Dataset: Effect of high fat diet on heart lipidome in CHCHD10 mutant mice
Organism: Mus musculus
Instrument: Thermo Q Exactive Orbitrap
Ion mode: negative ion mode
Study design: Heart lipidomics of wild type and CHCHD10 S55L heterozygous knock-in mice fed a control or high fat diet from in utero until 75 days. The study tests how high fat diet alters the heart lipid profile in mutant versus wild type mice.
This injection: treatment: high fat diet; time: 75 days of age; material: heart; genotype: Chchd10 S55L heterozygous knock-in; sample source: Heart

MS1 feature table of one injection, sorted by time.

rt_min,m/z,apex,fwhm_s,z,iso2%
14.90,1054.5231,2.0e5,12,1,24
14.90,980.5180,2.0e5,13,1,23
14.90,1003.5243,2.0e5,13,1,17
14.90,902.5305,1.7e5,12,1,-
14.90,998.4890,9.7e4,13,1,50
14.90,719.4874,9.0e4,16,-,-
14.90,970.5181,8.1e4,12,1,-
14.90,1037.4918,7.6e4,16,1,51
14.90,997.5052,7.2e4,13,-,-
14.90,1065.4904,6.7e4,15,-,-
14.90,1116.4928,6.5e4,12,1,-
14.90,991.6401,5.2e4,11,1,-
14.90,1166.9907,4.6e4,44,-,-
14.90,1061.4835,4.5e4,7,-,-
14.92,1048.5054,1.3e5,14,1,31
14.92,1002.5090,1.2e5,14,-,-
14.92,976.5056,1.1e5,15,1,-
14.92,1071.5112,1.1e5,15,1,-
14.92,830.4954,8.2e4,16,1,-
14.92,1122.5115,6.9e4,12,1,-
14.92,695.4655,6.8e4,14,1,-
14.92,996.4987,6.5e4,16,-,-
14.92,212.6423,5.6e4,13,-,-
14.92,1066.4803,5.5e4,14,1,52
14.92,1133.4782,5.1e4,13,1,42
14.92,1070.4966,4.6e4,16,-,-
14.92,1088.5003,4.5e4,14,-,-
14.92,747.4968,4.3e4,13,-,-
14.92,965.5212,4.1e4,18,1,-
14.92,1106.4812,3.3e4,15,-,-
14.94,1064.4813,5.4e4,13,-,-
14.94,1012.4942,4.5e4,11,-,-
14.94,1109.4744,3.8e4,4,1,-
14.94,1011.4814,3.5e4,12,-,-
14.96,927.5218,3.3e5,13,1,18
14.96,944.5108,1.4e5,11,1,17
14.96,909.5186,6.9e4,16,-,-
14.96,791.5435,5.8e4,14,1,-
14.96,898.4851,4.5e4,13,-,-
14.96,807.5018,3.9e4,12,-,-
